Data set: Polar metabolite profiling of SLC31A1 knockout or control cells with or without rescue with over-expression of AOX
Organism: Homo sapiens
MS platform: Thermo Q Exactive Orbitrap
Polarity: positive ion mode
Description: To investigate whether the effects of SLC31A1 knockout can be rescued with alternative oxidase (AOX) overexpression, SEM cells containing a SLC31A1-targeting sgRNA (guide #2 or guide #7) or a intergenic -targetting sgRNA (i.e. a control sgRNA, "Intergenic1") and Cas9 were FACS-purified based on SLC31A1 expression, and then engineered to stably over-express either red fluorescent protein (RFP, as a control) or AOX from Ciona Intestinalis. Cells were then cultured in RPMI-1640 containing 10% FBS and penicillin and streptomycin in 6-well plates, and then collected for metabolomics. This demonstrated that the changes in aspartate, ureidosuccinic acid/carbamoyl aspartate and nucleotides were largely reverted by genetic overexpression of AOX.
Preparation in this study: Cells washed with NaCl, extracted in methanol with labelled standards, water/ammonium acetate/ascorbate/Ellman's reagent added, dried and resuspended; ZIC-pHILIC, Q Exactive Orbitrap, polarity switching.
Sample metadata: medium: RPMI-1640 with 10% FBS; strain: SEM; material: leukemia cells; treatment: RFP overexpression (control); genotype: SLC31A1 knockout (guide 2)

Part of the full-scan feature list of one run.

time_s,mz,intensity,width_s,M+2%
656,152.057,4.2e5,14,-
656,359.069,2.0e5,18,-
656,386.046,1.8e5,14,-
656,308.097,1.2e5,32,-
656,88.039,1.2e5,11,-
656,370.096,9.4e4,29,-
656,362.082,6.7e4,23,-
656,538.084,4.6e4,9,-
656,291.032,4.0e4,15,-
658,303.047,2.8e5,17,-
658,247.056,1.3e5,12,-
658,420.084,6.8e4,30,-
658,321.057,4.8e4,9,-
659,212.067,5.6e4,18,-
659,343.039,5.1e4,9,-
659,417.064,4.9e4,146,-
659,491.044,4.2e4,11,-
659,100.087,3.4e4,18,-
661,475.068,2.3e5,17,-
661,524.124,1.8e5,17,-
661,403.084,9.4e4,61,-
661,334.087,6.6e4,15,-
661,319.112,6.1e4,15,-
661,375.052,5.9e4,21,-
661,503.102,5.8e4,78,-
661,489.085,4.0e4,34,-
661,183.077,3.3e4,26,-
663,229.045,2.4e5,14,-
663,375.113,1.6e5,14,-
663,333.043,1.3e5,58,-
663,435.075,1.1e5,31,-
663,403.144,8.2e4,20,-
663,95.060,3.8e4,18,-
663,183.040,3.6e4,8,-
664,243.050,2.2e5,15,-
664,388.144,2.0e5,14,-
664,381.041,1.8e5,15,-
664,266.134,8.0e4,84,-
664,330.081,7.6e4,14,-
664,197.045,5.1e4,15,-
664,394.095,5.0e4,55,-
664,462.145,5.0e4,15,-
664,363.150,4.8e4,9,-
664,287.087,4.4e4,12,-
664,721.502,4.1e4,28,-
664,175.180,4.1e4,20,-
664,75.100,3.8e4,124,-
664,463.089,3.6e4,14,-
664,209.044,3.5e4,8,-
664,158.045,3.4e4,11,-
664,210.105,3.3e4,23,-
666,327.079,3.2e5,11,-
666,350.155,1.6e5,11,-
666,355.097,9.7e4,31,-
666,343.053,6.6e4,11,-
666,498.145,6.4e4,21,-
666,195.029,4.4e4,20,-
666,538.141,4.3e4,46,-
666,225.039,4.2e4,38,-
666,372.091,3.6e4,14,-
667,470.079,3.7e5,14,-
667,472.128,2.4e5,124,-
667,206.114,8.7e4,34,-
667,330.029,6.8e4,31,-
667,299.037,5.8e4,21,-
667,744.079,5.6e4,14,-
667,265.055,5.1e4,11,-
667,184.070,4.2e4,14,-
667,495.110,3.8e4,15,-
667,177.066,3.5e4,31,-
669,181.008,1.5e5,43,-
669,112.050,9.5e4,6,-
669,412.108,6.7e4,49,-
669,184.099,5.3e4,29,-
669,168.085,3.7e4,43,-
670,153.090,3.1e4,9,-
672,426.006,2.2e5,15,-
672,288.071,8.7e4,26,-
672,460.129,5.7e4,51,-
672,73.065,3.0e4,15,-
673,354.083,1.8e5,18,-
673,112.051,7.9e4,12,-
673,160.076,7.2e4,70,-
673,467.020,4.3e4,11,-
673,444.378,4.0e4,120,-
675,346.087,3.7e5,17,-
675,458.114,6.0e4,104,-
675,353.087,4.9e4,12,-
675,477.098,3.2e4,11,-
676,310.076,9.7e4,55,-
676,706.364,9.2e4,26,-
676,276.118,6.4e4,20,-
676,521.113,6.0e4,75,-
676,359.038,4.5e4,12,-
676,290.145,4.2e4,12,-
676,323.060,3.0e4,11,-
678,706.077,1.4e5,26,-
678,746.095,1.1e5,15,-
678,291.032,7.3e4,15,-
678,618.319,7.2e4,21,-
678,201.135,5.2e4,34,-
678,329.047,4.6e4,29,-
678,216.050,4.2e4,15,-
678,360.052,3.4e4,8,-
678,465.084,3.3e4,86,-
678,371.059,3.1e4,12,-
679,618.069,1.5e5,31,-
679,202.119,1.4e5,35,-
679,706.507,6.8e4,14,-
679,267.119,6.5e4,23,-
679,617.692,5.5e4,15,-
679,987.909,5.2e4,25,-
679,303.032,4.9e4,9,-
679,384.112,3.7e4,15,-
679,284.196,3.3e4,41,-
681,507.097,1.6e5,18,-
681,236.124,1.4e5,20,-
681,383.092,1.4e5,40,-
681,369.052,1.2e5,25,-
681,645.128,1.0e5,15,-
681,175.144,6.1e4,15,-
681,434.091,5.7e4,92,-
681,422.091,5.0e4,73,-
681,171.029,4.7e4,37,-
681,467.114,4.4e4,66,-
681,823.758,3.9e4,12,-
681,500.161,3.2e4,15,-
681,444.077,3.2e4,6,-
682,344.107,2.5e5,14,-
682,111.092,2.5e5,290,-
682,247.045,1.1e5,17,-
682,484.276,8.5e4,14,-
682,117.114,6.7e4,21,-
682,225.072,6.5e4,28,-
682,211.019,6.4e4,25,-
682,438.095,6.4e4,77,-
682,301.066,5.5e4,15,-
682,354.102,5.3e4,31,-
682,988.309,5.3e4,34,-
682,988.109,5.2e4,29,-
682,207.109,5.1e4,20,-
682,184.101,5.1e4,8,-
682,282.082,4.6e4,18,-
682,478.087,4.3e4,80,-
682,290.269,3.5e4,57,-
682,405.062,3.5e4,29,-
682,95.060,3.4e4,87,-
682,214.180,3.0e4,14,-
684,242.642,4.1e5,15,-
684,319.076,3.6e5,12,-
684,617.943,1.3e5,40,-
684,328.087,1.2e5,21,-
684,165.068,1.1e5,20,-
684,618.194,1.1e5,28,-
684,200.041,8.8e4,14,-
684,185.105,7.9e4,73,-
684,830.421,5.2e4,23,-
684,153.998,3.8e4,9,-
684,113.071,3.3e4,41,-
684,229.034,3.2e4,8,-
684,128.071,3.1e4,214,-
685,443.050,3.4e5,12,-
685,247.056,2.5e5,15,-
685,213.036,1.7e5,14,-
685,165.051,1.6e5,14,-
685,315.067,1.2e5,15,-
685,617.818,1.0e5,32,-
685,238.038,9.9e4,11,-
685,323.045,9.6e4,11,-
685,82.014,9.5e4,18,-
685,197.023,9.2e4,14,-
685,705.934,9.2e4,17,-
685,460.077,8.7e4,12,-
685,274.041,8.6e4,11,-
685,196.026,6.3e4,11,-
685,506.077,6.2e4,11,-
685,194.030,5.4e4,12,-
685,207.061,5.2e4,18,-
685,141.051,5.1e4,14,-
685,286.055,4.9e4,28,-
685,486.125,4.6e4,18,-
685,372.016,4.0e4,8,-
685,270.002,4.0e4,11,-
685,493.059,3.1e4,17,-
685,375.000,3.0e4,8,-
687,236.052,3.8e5,14,17
687,465.032,1.4e5,14,-
687,254.062,1.1e5,14,-
687,156.991,5.9e4,15,-
687,459.112,3.7e4,18,-
687,485.090,3.7e4,75,-
687,193.009,3.4e4,20,-
687,127.050,3.0e4,20,-
689,180.087,1.9e5,66,-
689,706.221,1.2e5,51,-
689,184.105,9.7e4,74,-
689,228.975,4.9e4,9,-
689,388.047,4.6e4,17,-
689,618.146,3.1e4,6,-
690,174.998,7.9e4,25,-
